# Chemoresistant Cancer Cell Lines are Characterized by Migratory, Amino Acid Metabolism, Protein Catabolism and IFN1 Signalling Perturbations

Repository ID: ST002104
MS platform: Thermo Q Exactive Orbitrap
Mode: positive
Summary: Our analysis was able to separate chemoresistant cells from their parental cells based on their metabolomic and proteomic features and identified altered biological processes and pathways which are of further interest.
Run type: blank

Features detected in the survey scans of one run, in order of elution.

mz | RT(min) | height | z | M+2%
90.0914 | 4.13 | 3.9e5 | - | -
146.9965 | 4.15 | 1.1e6 | - | -
146.9681 | 4.15 | 1.1e6 | - | -
146.9602 | 4.15 | 8.4e5 | - | -
128.0707 | 4.15 | 7.0e5 | - | -
142.0861 | 4.15 | 3.6e5 | - | -
168.9462 | 4.15 | 3.5e5 | - | -
331.2540 | 4.16 | 9.4e5 | - | -
166.0860 | 4.18 | 3.9e5 | - | -
147.0259 | 4.21 | 5.7e5 | - | -
698.5426 | 4.21 | 5.6e5 | - | -
351.7516 | 4.21 | 5.5e5 | - | -
86.0964 | 4.21 | 3.5e5 | - | -
233.9391 | 4.22 | 6.9e5 | - | -
90.0550 | 4.24 | 3.6e5 | - | -
146.9578 | 4.25 | 1.1e6 | - | -
146.9644 | 4.25 | 6.9e5 | - | -
250.0508 | 4.25 | 3.6e5 | - | -
329.8448 | 4.27 | 4.3e5 | - | -
217.1071 | 4.27 | 3.8e5 | - | -
133.9596 | 4.27 | 3.4e5 | - | -
333.7230 | 4.28 | 3.8e5 | - | -
256.0591 | 4.30 | 4.9e5 | - | -
249.1848 | 4.31 | 5.7e5 | - | -
178.0858 | 4.31 | 3.6e5 | - | -
682.5195 | 4.31 | 3.6e5 | - | -
324.8061 | 4.33 | 6.2e5 | - | -
686.5697 | 4.33 | 4.6e5 | - | -
103.9514 | 4.33 | 4.6e5 | - | -
145.0303 | 4.34 | 1.0e6 | - | -
376.7478 | 4.34 | 6.0e5 | - | -
702.4965 | 4.34 | 5.0e5 | - | -
130.0861 | 4.34 | 4.9e5 | - | -
307.0963 | 4.34 | 4.6e5 | - | -
351.7516 | 4.34 | 4.3e5 | - | -
151.0966 | 4.36 | 6.2e5 | - | -
260.1856 | 4.36 | 3.1e5 | - | -
193.0948 | 4.37 | 5.3e5 | - | -
275.2328 | 4.37 | 4.0e5 | - | -
250.1185 | 4.42 | 4.7e5 | - | -
142.0860 | 4.43 | 5.2e5 | - | -
239.1276 | 4.43 | 4.5e5 | - | -
217.0333 | 4.46 | 5.7e5 | - | -
90.0914 | 4.46 | 4.6e5 | - | -
331.2535 | 4.48 | 9.4e5 | - | -
129.9579 | 4.48 | 4.1e5 | - | -
103.9505 | 4.48 | 4.0e5 | - | -
351.7515 | 4.51 | 6.2e5 | - | -
331.8130 | 4.51 | 5.7e5 | - | -
194.1175 | 4.51 | 4.3e5 | - | -
166.0861 | 4.51 | 3.4e5 | - | -
272.2332 | 4.53 | 9.2e5 | - | -
419.0565 | 4.53 | 6.7e5 | - | -
326.8232 | 4.53 | 6.2e5 | - | -
300.2020 | 4.54 | 8.1e5 | - | -
106.9569 | 4.54 | 4.3e5 | - | -
212.0846 | 4.56 | 5.9e5 | - | -
233.9338 | 4.57 | 7.9e5 | - | -
103.9514 | 4.57 | 5.3e5 | - | -
145.8686 | 4.59 | 9.1e5 | - | -
702.4967 | 4.59 | 7.0e5 | - | -
333.8112 | 4.59 | 7.0e5 | - | -
146.9325 | 4.59 | 6.9e5 | - | -
287.8150 | 4.59 | 5.9e5 | - | -
151.8616 | 4.60 | 8.1e5 | - | -
335.8087 | 4.60 | 6.0e5 | - | -
235.9583 | 4.62 | 5.0e5 | - | -
133.9594 | 4.62 | 4.3e5 | - | -
150.1123 | 4.63 | 5.5e5 | - | -
233.9602 | 4.63 | 5.4e5 | - | -
147.0032 | 4.65 | 1.2e6 | - | -
147.0290 | 4.65 | 7.0e5 | - | -
146.9353 | 4.65 | 6.9e5 | - | -
233.8758 | 4.65 | 6.6e5 | - | -
422.7442 | 4.65 | 6.4e5 | - | -
92.0583 | 4.65 | 4.1e5 | - | -
246.8762 | 4.68 | 1.1e6 | - | -
233.9391 | 4.68 | 9.6e5 | - | -
212.1056 | 4.68 | 5.6e5 | - | -
241.1547 | 4.68 | 5.4e5 | - | -
193.0947 | 4.68 | 4.9e5 | - | -
224.9143 | 4.68 | 4.8e5 | - | -
194.8941 | 4.68 | 3.6e5 | - | -
332.1219 | 4.69 | 9.4e5 | - | -
250.0507 | 4.69 | 4.4e5 | - | -
305.9653 | 4.69 | 3.3e5 | - | -
144.9272 | 4.72 | 4.0e5 | - | -
279.1591 | 4.74 | 5.5e5 | - | -
171.1489 | 4.74 | 5.4e5 | - | -
256.0586 | 4.74 | 4.0e5 | - | -
289.0971 | 4.75 | 6.8e5 | - | -
226.9127 | 4.75 | 3.5e5 | - | -
244.7905 | 4.78 | 4.4e5 | - | -
194.0841 | 4.80 | 4.4e5 | - | -
146.0812 | 4.81 | 5.0e5 | - | -
150.1123 | 4.81 | 4.9e5 | - | -
130.0861 | 4.81 | 4.2e5 | - | -
100.0757 | 4.81 | 3.4e5 | - | -
151.0966 | 4.83 | 7.6e5 | - | -
329.8448 | 4.83 | 6.9e5 | - | -
424.7415 | 4.83 | 4.4e5 | - | -
147.0265 | 4.84 | 7.6e5 | - | -
227.6770 | 4.84 | 4.5e5 | - | -
326.8287 | 4.86 | 6.0e5 | - | -
463.6821 | 4.86 | 6.0e5 | - | -
421.0554 | 4.86 | 5.0e5 | - | -
232.1907 | 4.86 | 4.7e5 | - | -
113.0708 | 4.86 | 4.1e5 | - | -
277.2291 | 4.86 | 3.9e5 | - | -
86.0962 | 4.86 | 3.3e5 | - | -
233.9549 | 4.87 | 6.3e5 | - | -
227.1874 | 4.87 | 5.6e5 | - | -
233.8687 | 4.87 | 5.1e5 | - | -
235.9535 | 4.87 | 4.7e5 | - | -
250.1182 | 4.87 | 4.5e5 | - | -
90.0549 | 4.87 | 3.8e5 | - | -
498.4007 | 4.87 | 3.5e5 | - | -
229.1813 | 4.89 | 8.0e5 | - | -
351.7517 | 4.89 | 6.1e5 | - | -
103.9505 | 4.89 | 3.7e5 | - | -
194.8943 | 4.89 | 3.2e5 | - | -
684.5729 | 4.90 | 5.7e5 | - | -
103.9514 | 4.90 | 4.5e5 | - | -
235.9377 | 4.92 | 8.2e5 | - | -
501.7153 | 4.92 | 5.0e5 | - | -
349.2653 | 4.92 | 3.9e5 | - | -
133.1052 | 4.94 | 4.8e5 | - | -
287.8151 | 4.95 | 4.1e5 | - | -
209.1648 | 4.97 | 6.9e5 | - | -
133.9597 | 4.97 | 4.2e5 | - | -
461.6844 | 4.98 | 7.8e5 | - | -
239.1275 | 4.98 | 3.8e5 | - | -
146.9596 | 5.00 | 1.2e6 | - | -
147.0034 | 5.00 | 9.2e5 | - | -
171.1489 | 5.00 | 5.0e5 | - | -
413.2881 | 5.01 | 9.0e5 | - | -
419.0566 | 5.01 | 5.9e5 | - | -
331.7242 | 5.04 | 4.8e5 | - | -
194.0845 | 5.04 | 4.7e5 | - | -
212.0846 | 5.06 | 5.5e5 | - | -
100.1121 | 5.06 | 5.0e5 | - | -
421.0549 | 5.06 | 4.5e5 | - | -
233.9530 | 5.07 | 6.3e5 | - | -
130.0861 | 5.07 | 4.9e5 | - | -
250.0510 | 5.07 | 4.9e5 | - | -
300.2038 | 5.07 | 4.6e5 | - | -
217.0334 | 5.09 | 4.5e5 | - | -
256.0590 | 5.09 | 4.4e5 | - | -
349.2652 | 5.10 | 5.4e5 | - | -
146.9961 | 5.12 | 1.1e6 | - | -
139.0502 | 5.12 | 3.5e5 | - | -
193.8909 | 5.12 | 3.3e5 | - | -
507.7103 | 5.16 | 6.3e5 | - | -
351.7513 | 5.16 | 4.8e5 | - | -
147.0038 | 5.18 | 8.2e5 | - | -
90.0914 | 5.19 | 6.1e5 | - | -
233.9392 | 5.21 | 8.2e5 | - | -
287.8149 | 5.21 | 3.8e5 | - | -
146.0813 | 5.22 | 4.8e5 | - | -
233.9338 | 5.24 | 6.0e5 | - | -
172.1163 | 5.27 | 7.3e5 | - | -
232.1904 | 5.27 | 4.2e5 | - | -
144.1033 | 5.27 | 3.9e5 | - | -
331.8126 | 5.28 | 5.2e5 | - | -
194.0845 | 5.30 | 5.2e5 | - | -
239.1274 | 5.30 | 3.9e5 | - | -
129.1024 | 5.31 | 5.9e5 | - | -
146.9566 | 5.33 | 7.0e5 | - | -
277.2295 | 5.33 | 6.0e5 | - | -
209.1649 | 5.34 | 3.5e5 | - | -
594.6450 | 5.36 | 4.6e5 | - | -
169.0858 | 5.36 | 3.8e5 | - | -
129.9580 | 5.36 | 3.4e5 | - | -
335.8083 | 5.36 | 3.4e5 | - | -
331.2540 | 5.37 | 7.6e5 | - | -
331.7243 | 5.39 | 5.1e5 | - | -
256.0587 | 5.39 | 4.7e5 | - | -
164.9816 | 5.39 | 4.3e5 | - | -
113.0709 | 5.39 | 3.7e5 | - | -
340.7388 | 5.42 | 4.6e5 | - | -
184.1331 | 5.44 | 9.6e5 | - | -
146.0814 | 5.44 | 4.8e5 | - | -
150.1124 | 5.45 | 6.5e5 | - | -
229.1814 | 5.45 | 5.1e5 | - | -
244.7903 | 5.45 | 3.3e5 | - | -
389.8112 | 5.45 | 3.2e5 | - | -
388.2527 | 5.50 | 3.8e5 | - | -
597.6385 | 5.51 | 7.4e5 | - | -
340.7386 | 5.51 | 5.2e5 | - | -
103.9503 | 5.51 | 4.8e5 | - | -
682.5738 | 5.53 | 1.0e6 | - | -
146.9644 | 5.53 | 8.8e5 | - | -
235.9522 | 5.53 | 5.1e5 | - | -
178.0861 | 5.53 | 4.1e5 | - | -
287.8147 | 5.54 | 5.0e5 | - | -
131.1177 | 5.54 | 4.4e5 | - | -
217.1072 | 5.54 | 3.0e5 | - | -
289.0970 | 5.56 | 6.3e5 | - | -
145.8693 | 5.57 | 5.1e5 | - | -
300.2038 | 5.57 | 3.7e5 | - | -
